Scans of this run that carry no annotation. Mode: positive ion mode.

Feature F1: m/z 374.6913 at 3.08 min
(70.072 29) (84.050 14) (84.087 10) (104.058 15) (120.086 17)
(122.065 9) (129.107 20) (130.091 18) (140.075 10) (147.117 41)
(167.086 98) (168.088 9) (185.096 46) (217.137 33) (226.158 14)
(233.099 18) (244.169 100) (245.172 13)

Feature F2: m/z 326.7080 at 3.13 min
(70.072 93) (72.087 41) (84.050 16) (86.102 56) (130.055 64)
(147.081 99) (169.138 82) (170.141 8) (183.154 15) (185.169 72)
(186.172 9) (197.132 20) (211.148 11) (213.163 33) (227.106 34)
(244.132 100) (245.135 11) (310.216 10)

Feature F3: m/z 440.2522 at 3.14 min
(70.072 36) (86.103 33) (98.066 10) (110.075 20) (126.061 13)
(129.106 21) (136.079 11) (147.081 11) (169.138 16) (183.154 33)
(197.132 11) (211.148 23) (213.126 10) (217.122 46) (229.158 100)
(230.160 14) (244.132 34) (326.209 82)

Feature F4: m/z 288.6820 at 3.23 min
(70.072 14) (83.066 2) (86.102 7) (93.050 3) (95.066 4)
(110.076 100) (111.078 5) (116.076 23) (138.070 4) (178.138 42)
(179.141 5) (181.112 3) (183.153 2) (206.133 4) (223.159 45)
(224.161 5) (251.154 19) (252.154 2)

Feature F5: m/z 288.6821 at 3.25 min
(70.072 14) (83.068 3) (86.103 7) (93.050 3) (95.066 4)
(110.076 100) (111.079 6) (116.076 26) (138.070 5) (155.097 2)
(178.138 38) (179.141 5) (181.113 2) (206.133 5) (223.159 51)
(224.162 5) (251.153 20) (252.156 3)

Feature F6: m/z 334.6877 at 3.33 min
(70.072 28) (86.103 31) (110.076 22) (120.085 16) (125.075 17)
(139.092 9) (141.108 23) (143.123 12) (156.107 31) (167.086 44)
(184.111 25) (195.079 21) (201.128 100) (202.113 11) (212.108 28)
(229.158 23) (239.141 11) (309.147 16)

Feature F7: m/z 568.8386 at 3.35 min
(70.072 11) (86.103 3) (115.091 3) (129.107 7) (133.066 7)
(198.128 6) (213.090 15) (226.122 29) (227.125 3) (230.117 100)
(231.121 11) (243.138 4) (339.205 19) (340.207 4) (440.251 4)
(468.246 29) (469.250 7) (567.316 3)

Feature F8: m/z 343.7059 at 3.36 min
(70.071 60) (110.078 10) (112.092 30) (116.076 15) (120.086 11)
(127.092 17) (129.108 11) (155.086 28) (156.083 11) (157.112 14)
(169.113 55) (186.140 37) (197.108 34) (214.133 100) (217.138 15)
(225.103 12) (229.159 35) (311.180 10)

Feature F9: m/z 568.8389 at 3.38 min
(70.072 10) (86.103 5) (129.107 8) (133.065 7) (183.152 4)
(198.128 5) (213.091 16) (226.122 31) (230.117 100) (231.120 14)
(243.138 8) (339.206 21) (340.208 5) (356.222 5) (440.254 4)
(468.247 30) (469.249 7) (553.338 4)

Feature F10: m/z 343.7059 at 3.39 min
(70.072 53) (112.092 30) (120.085 11) (127.091 22) (140.086 8)
(142.102 7) (154.101 6) (155.086 27) (157.112 18) (169.113 55)
(186.138 32) (197.108 30) (214.134 100) (215.135 11) (217.138 17)
(229.158 30) (310.204 6) (311.187 14)

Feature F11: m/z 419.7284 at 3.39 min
(70.072 62) (120.085 11) (127.092 22) (133.066 13) (155.086 100)
(183.154 52) (213.090 32) (217.138 64) (218.141 9) (230.118 86)
(231.119 9) (240.173 22) (245.131 38) (252.138 24) (337.227 47)
(338.231 9) (365.223 14) (399.204 29)

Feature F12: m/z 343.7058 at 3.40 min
(70.072 74) (112.092 33) (120.086 11) (127.091 21) (140.087 7)
(142.103 6) (154.102 10) (155.086 23) (157.113 16) (169.113 60)
(186.139 40) (197.108 32) (214.133 100) (215.134 8) (217.137 16)
(229.159 30) (310.201 6) (311.186 11)

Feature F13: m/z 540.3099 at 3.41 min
(70.072 14) (86.102 12) (141.107 10) (155.122 17) (183.117 12)
(183.153 9) (195.117 8) (200.143 66) (201.146 9) (211.148 12)
(215.143 100) (216.145 13) (228.138 9) (308.201 16) (312.193 7)
(391.237 10) (409.247 15) (537.303 13)

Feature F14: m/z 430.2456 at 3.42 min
(70.073 3) (84.086 3) (99.050 4) (102.097 6) (115.044 9)
(123.122 16) (159.070 31) (176.097 4) (216.127 100) (217.131 11)
(242.141 5) (430.247 10)

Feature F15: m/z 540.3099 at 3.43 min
(70.072 17) (86.102 16) (141.107 11) (155.122 19) (183.116 13)
(183.152 14) (195.117 9) (200.143 66) (201.128 9) (211.148 14)
(215.143 100) (216.147 13) (228.137 11) (308.199 16) (391.236 10)
(409.247 12) (426.272 7) (537.305 12)

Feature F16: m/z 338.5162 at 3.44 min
(70.072 20) (84.087 22) (110.076 100) (116.076 9) (120.085 9)
(129.107 22) (130.090 20) (147.118 27) (155.097 8) (166.065 7)
(184.114 6) (217.137 12) (237.138 11) (240.133 6) (244.169 40)
(248.154 7) (249.138 6) (266.163 10)

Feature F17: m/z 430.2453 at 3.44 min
(70.073 9) (84.086 7) (99.049 7) (102.098 10) (110.076 7)
(115.042 13) (120.086 7) (123.122 15) (129.107 5) (143.124 6)
(159.070 26) (176.097 5) (215.144 5) (216.128 100) (217.131 10)
(242.145 6) (263.143 7) (430.247 15)

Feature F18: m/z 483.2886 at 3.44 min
(70.072 24) (84.049 10) (86.103 16) (110.075 9) (129.108 10)
(183.153 26) (195.117 9) (211.149 41) (212.148 8) (215.143 100)
(216.143 15) (294.185 13) (302.157 8) (308.198 21) (391.238 14)
(409.247 16) (417.744 7) (426.270 7)

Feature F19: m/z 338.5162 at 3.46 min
(70.072 24) (84.086 14) (110.076 100) (111.079 8) (116.076 7)
(120.085 13) (129.107 20) (130.091 16) (139.127 6) (147.117 18)
(155.096 7) (166.066 11) (184.112 6) (217.136 8) (237.137 12)
(244.169 38) (248.156 6) (266.164 10)

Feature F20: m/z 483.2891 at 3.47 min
(70.072 39) (86.101 17) (98.065 9) (110.076 8) (129.107 18)
(169.137 15) (183.153 34) (195.119 12) (211.147 27) (215.143 100)
(216.146 17) (294.184 14) (308.202 27) (316.188 9) (391.233 17)
(409.250 17) (426.275 11) (440.250 10)

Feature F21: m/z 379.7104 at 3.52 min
(70.072 47) (72.087 34) (84.050 11) (118.091 17) (120.086 34)
(141.107 15) (143.123 32) (169.103 24) (171.118 25) (183.118 22)
(199.111 43) (217.137 100) (218.141 13) (227.106 34) (229.121 16)
(245.132 49) (268.168 15) (344.185 12)

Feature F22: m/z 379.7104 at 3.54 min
(70.072 55) (72.088 35) (118.091 26) (120.085 41) (141.107 17)
(143.123 30) (169.103 29) (171.117 28) (183.116 26) (199.113 52)
(217.137 100) (218.140 17) (227.106 36) (229.121 26) (245.131 54)
(268.169 19) (316.165 13) (344.183 23)

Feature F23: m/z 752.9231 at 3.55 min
(70.072 12) (215.143 100) (216.145 14) (217.138 12) (226.122 20)
(227.106 15) (229.158 10) (245.130 12) (316.189 12) (340.164 39)
(341.167 10) (344.185 60) (425.252 10) (453.246 31) (588.305 23)
(638.349 21) (639.357 11) (653.363 26)

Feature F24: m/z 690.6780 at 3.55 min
(120.085 33) (183.153 24) (211.147 25) (212.144 20) (223.160 29)
(229.158 100) (251.152 38) (269.111 29) (296.162 24) (323.175 25)
(331.164 44) (362.184 25) (380.172 22) (397.169 22) (428.216 99)
(429.220 27) (439.294 23) (673.342 21)

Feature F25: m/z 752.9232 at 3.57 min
(215.143 100) (216.146 13) (226.122 22) (229.159 16) (316.189 12)
(340.163 35) (344.184 28) (425.252 11) (453.246 30) (537.305 9)
(540.277 10) (620.338 10) (635.350 10) (636.339 8) (638.352 19)
(653.364 27) (654.362 14) (749.342 8)

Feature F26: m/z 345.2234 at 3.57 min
(70.072 32) (86.102 10) (110.077 100) (111.079 6) (116.076 25)
(138.070 7) (166.065 20) (178.139 39) (179.142 6) (183.153 9)
(206.130 7) (223.158 70) (224.158 8) (229.158 13) (233.143 9)
(234.128 14) (251.154 69) (252.157 9)

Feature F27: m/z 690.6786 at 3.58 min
(110.076 12) (120.086 14) (183.153 12) (211.147 11) (215.141 12)
(217.087 11) (223.159 21) (226.121 9) (229.159 100) (230.161 12)
(251.153 33) (269.109 10) (331.162 21) (363.181 9) (380.172 10)
(428.218 34) (439.293 25) (461.286 9)

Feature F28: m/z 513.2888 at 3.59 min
(70.072 19) (72.087 10) (120.086 29) (126.060 11) (167.122 9)
(171.154 36) (195.117 13) (199.148 9) (217.137 28) (245.118 100)
(246.122 13) (342.184 43) (343.187 9) (358.214 15) (427.273 18)
(455.267 35) (456.271 12) (472.293 16)

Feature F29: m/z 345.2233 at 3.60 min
(70.071 20) (86.103 12) (110.076 100) (111.078 7) (116.076 15)
(138.071 9) (166.066 11) (178.138 39) (183.152 13) (206.133 7)
(223.159 83) (224.159 10) (229.157 13) (234.128 9) (235.123 5)
(251.154 65) (252.157 8) (261.139 5)

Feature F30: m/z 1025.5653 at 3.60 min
(245.117 5) (342.184 8) (355.164 4) (373.173 5) (455.266 10)
(486.272 3) (583.324 30) (584.328 9) (653.402 9) (654.406 3)
(682.390 3) (781.462 39) (782.466 19) (783.469 4) (827.430 100)
(828.434 45) (829.437 11) (1025.566 69)

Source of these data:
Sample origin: Staphylococcus aureus
Mass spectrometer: maXis
Preparation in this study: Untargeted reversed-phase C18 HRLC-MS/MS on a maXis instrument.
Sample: method: RP-C18 untargeted HRLC-MS/MS, maXis; medium: CA-MHB
Dataset: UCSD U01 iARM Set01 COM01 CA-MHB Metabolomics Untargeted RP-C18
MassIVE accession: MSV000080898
